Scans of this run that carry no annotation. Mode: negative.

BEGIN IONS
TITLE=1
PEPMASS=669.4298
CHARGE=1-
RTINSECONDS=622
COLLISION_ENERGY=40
78.9581 4
112.9847 18
152.9971 7
255.2052 3
255.2331 100
300.9781 12
323.2206 79
323.3347 4
368.3416 2
391.2217 4
533.4551 18
559.5425 2
END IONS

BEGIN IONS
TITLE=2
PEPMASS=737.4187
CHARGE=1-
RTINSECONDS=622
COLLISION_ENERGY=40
74.8934 5
77.0282 5
112.9846 39
113.0441 5
134.1258 5
140.0736 5
202.1722 5
220.8917 6
255.2329 87
300.9697 21
301.0132 16
323.2205 100
362.9288 5
391.2147 13
533.4619 14
711.3567 10
711.4929 10
END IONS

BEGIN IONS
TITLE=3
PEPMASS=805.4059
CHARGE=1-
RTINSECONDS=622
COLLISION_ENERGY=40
62.9691 14
96.0638 15
112.9855 34
216.1666 15
220.7819 16
255.2324 100
300.9713 61
301.0150 49
323.2254 59
344.2768 16
711.5096 33
END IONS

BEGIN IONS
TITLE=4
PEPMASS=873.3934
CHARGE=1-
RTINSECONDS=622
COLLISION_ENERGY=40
186.2389 10
255.2355 26
300.9887 100
383.1126 12
391.0344 11
446.4120 14
711.7202 31
711.8485 14
END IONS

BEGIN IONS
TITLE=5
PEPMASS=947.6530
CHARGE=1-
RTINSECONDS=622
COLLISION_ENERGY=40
100.0605 8
112.9855 14
159.0392 8
221.7471 16
255.2330 100
300.9212 7
300.9804 34
301.0443 13
323.2197 57
443.7234 8
533.4651 31
711.6482 8
END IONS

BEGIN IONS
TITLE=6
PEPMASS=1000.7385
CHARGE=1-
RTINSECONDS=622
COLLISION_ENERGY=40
78.9578 15
96.9690 3
152.9962 5
258.9899 2
279.2331 100
300.9998 17
492.8480 2
711.0692 3
1000.7401 56
END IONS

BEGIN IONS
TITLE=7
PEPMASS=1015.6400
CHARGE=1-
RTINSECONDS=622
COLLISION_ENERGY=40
75.0626 11
89.1158 11
112.9851 21
216.1589 100
216.1850 25
255.2325 97
300.9767 24
301.0138 24
323.2210 65
533.4621 33
END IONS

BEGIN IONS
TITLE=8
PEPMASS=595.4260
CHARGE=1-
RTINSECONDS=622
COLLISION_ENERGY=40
99.9247 4
112.9846 100
180.9724 14
248.9604 15
255.2330 40
300.9817 6
316.9496 2
323.2206 42
391.2080 11
459.1961 8
595.4253 49
END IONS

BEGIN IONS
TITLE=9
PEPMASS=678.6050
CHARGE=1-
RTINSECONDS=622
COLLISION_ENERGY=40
74.0941 11
144.9418 9
300.9655 41
301.0089 69
335.3372 29
381.3440 13
453.7037 10
579.5692 11
678.6056 100
END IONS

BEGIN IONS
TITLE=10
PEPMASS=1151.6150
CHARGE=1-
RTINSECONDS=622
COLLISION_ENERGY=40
213.7566 100
255.2370 32
300.9926 42
319.2356 8
323.2265 11
332.9435 8
453.3815 8
602.5853 8
724.3464 11
805.6761 10
END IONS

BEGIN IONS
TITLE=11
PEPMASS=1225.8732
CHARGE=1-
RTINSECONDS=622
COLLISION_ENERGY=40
127.9537 6
255.2330 100
300.9688 19
301.0122 24
323.2209 42
389.7591 6
533.4557 53
574.8889 7
601.4413 12
710.2977 16
811.6768 9
879.6664 8
1116.5365 7
END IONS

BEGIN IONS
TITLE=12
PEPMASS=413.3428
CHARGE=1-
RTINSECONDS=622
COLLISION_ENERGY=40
90.1051 1
109.0656 6
153.1924 1
221.7592 3
232.9892 1
300.9706 2
341.2878 2
355.3042 3
357.3222 5
369.3226 2
379.3071 3
397.3108 16
411.3326 1
413.3428 100
END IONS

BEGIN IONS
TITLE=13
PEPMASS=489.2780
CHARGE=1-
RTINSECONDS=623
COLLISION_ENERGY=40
267.0829 4
268.0943 2
283.0758 4
283.1104 100
300.0809 3
300.9666 3
301.0084 7
END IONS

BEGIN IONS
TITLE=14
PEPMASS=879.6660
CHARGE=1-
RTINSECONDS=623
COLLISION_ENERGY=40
67.9662 5
132.0679 5
150.0903 5
255.2328 100
283.1546 7
300.9801 34
323.2208 45
467.8853 5
501.9482 6
521.1253 6
533.4555 50
709.7247 15
716.5496 6
END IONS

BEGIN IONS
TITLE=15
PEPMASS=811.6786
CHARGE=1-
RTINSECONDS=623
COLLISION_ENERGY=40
162.8838 6
215.9541 63
240.7332 6
255.2330 100
300.9784 14
307.7630 7
456.7487 7
476.6804 7
533.4537 87
END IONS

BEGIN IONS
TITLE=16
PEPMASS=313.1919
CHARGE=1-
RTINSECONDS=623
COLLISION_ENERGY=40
74.9903 8
91.0210 36
93.0011 3
103.8491 2
128.1590 2
178.9930 2
195.2492 2
213.8309 41
252.9918 4
255.2331 28
264.9920 2
267.2732 4
272.9982 4
283.2658 5
300.9829 10
313.1923 100
END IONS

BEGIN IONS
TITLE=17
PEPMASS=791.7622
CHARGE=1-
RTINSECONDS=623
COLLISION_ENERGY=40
74.9612 15
76.0800 14
82.9881 16
98.9205 15
146.9540 14
255.2326 100
287.1444 17
300.9852 79
326.7710 16
448.4619 15
522.3700 17
711.1231 40
END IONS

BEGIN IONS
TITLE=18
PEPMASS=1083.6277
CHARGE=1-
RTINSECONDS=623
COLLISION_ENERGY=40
112.9858 19
233.0080 19
255.2329 96
300.9654 62
301.0101 100
323.1880 17
323.2262 60
391.2096 21
533.4615 25
586.3707 16
669.4264 20
712.4668 53
830.4517 18
END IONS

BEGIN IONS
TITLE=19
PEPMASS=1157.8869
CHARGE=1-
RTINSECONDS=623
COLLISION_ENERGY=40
217.1671 10
217.1884 17
217.2097 10
217.2374 5
255.2331 100
300.9669 23
301.0211 14
313.6990 5
323.2208 23
533.4552 52
712.4125 6
712.5935 6
811.6891 9
END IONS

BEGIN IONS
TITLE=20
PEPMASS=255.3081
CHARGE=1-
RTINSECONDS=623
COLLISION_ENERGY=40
255.1558 1
255.1724 1
255.1907 3
255.2046 5
255.2329 100
END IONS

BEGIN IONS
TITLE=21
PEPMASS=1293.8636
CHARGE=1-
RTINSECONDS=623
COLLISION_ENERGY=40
197.9385 16
214.9384 99
214.9651 100
255.2327 62
256.2365 21
300.9807 50
323.2213 30
390.9848 16
519.3752 16
534.4585 24
1223.3740 18
END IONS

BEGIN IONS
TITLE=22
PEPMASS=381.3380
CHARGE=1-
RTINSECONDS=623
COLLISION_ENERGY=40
96.9598 4
102.9559 16
162.0094 2
239.2020 4
255.2037 2
255.2359 3
301.0007 13
313.1930 13
335.3324 4
340.9929 2
352.1836 2
361.0012 3
363.3319 6
381.3376 100
END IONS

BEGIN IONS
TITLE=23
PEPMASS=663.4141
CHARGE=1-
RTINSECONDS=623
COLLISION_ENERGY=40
112.9845 72
121.9602 8
162.1141 9
167.9968 8
180.9746 15
215.0988 100
216.9296 9
247.7785 8
248.9640 26
255.2367 34
300.9941 28
323.2249 28
382.3565 10
385.1966 31
391.2106 16
459.2072 16
595.4302 45
END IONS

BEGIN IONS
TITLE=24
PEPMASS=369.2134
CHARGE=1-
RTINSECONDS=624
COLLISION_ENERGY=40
83.1194 3
112.9847 3
140.1082 3
153.8787 3
165.9080 3
182.1661 3
215.0705 8
215.1085 15
215.1445 3
216.9894 4
221.7521 5
250.2019 4
255.2337 22
301.0053 5
311.2126 12
313.2231 41
341.2185 49
349.0035 5
369.2128 100
END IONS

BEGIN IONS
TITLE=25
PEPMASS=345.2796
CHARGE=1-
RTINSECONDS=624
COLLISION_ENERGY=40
81.0343 2
90.8889 1
101.8961 1
122.0377 1
135.0459 1
214.1928 7
301.0069 1
303.2699 5
325.0060 1
345.2801 100
END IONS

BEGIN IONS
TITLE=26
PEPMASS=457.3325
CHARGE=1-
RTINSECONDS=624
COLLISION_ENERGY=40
54.9369 3
69.0338 3
109.0648 20
110.9748 15
174.1084 3
214.1719 44
214.1982 9
223.9693 3
300.9966 15
355.3058 10
357.3192 8
369.3224 4
385.3566 5
397.3124 24
413.3429 91
457.3333 100
END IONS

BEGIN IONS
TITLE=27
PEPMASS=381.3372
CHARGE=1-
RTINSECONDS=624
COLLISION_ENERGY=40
96.9594 3
102.9555 14
141.9936 2
213.7852 41
235.9423 2
300.9797 9
313.1914 11
335.3377 3
363.3289 5
381.3375 100
END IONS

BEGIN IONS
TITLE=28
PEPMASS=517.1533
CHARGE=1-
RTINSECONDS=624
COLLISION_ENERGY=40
71.9525 9
102.9556 100
252.1329 8
255.2374 24
300.9936 57
313.1965 31
321.3977 9
323.2220 11
END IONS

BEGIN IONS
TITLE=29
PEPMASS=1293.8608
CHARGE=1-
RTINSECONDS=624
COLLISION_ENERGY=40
141.8947 13
199.1088 14
231.0131 15
255.2329 100
300.9985 46
307.3154 16
323.2205 32
533.4551 18
756.0532 15
END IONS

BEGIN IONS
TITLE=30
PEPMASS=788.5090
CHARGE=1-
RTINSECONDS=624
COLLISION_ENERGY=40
78.9582 22
152.9967 24
279.2365 30
300.9892 100
385.3677 13
434.2212 12
710.5241 20
737.6621 12
767.9884 13
END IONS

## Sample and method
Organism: Triticum aestivum
MS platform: Thermo Q Exactive HF-X Orbitrap
Study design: Two high-quality wheat cultivars with different processing quality were compared by untargeted metabolomics of mature grains. The design compares cultivar ZM7698 with ZM22 (the control), with six replicates each, in positive and negative ionisation modes.
Method: negative polarity, C18
Strain: Zhoumai 22
Material: grain
Extract: 80% methanol
Sample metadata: sample source: wheat grains
Data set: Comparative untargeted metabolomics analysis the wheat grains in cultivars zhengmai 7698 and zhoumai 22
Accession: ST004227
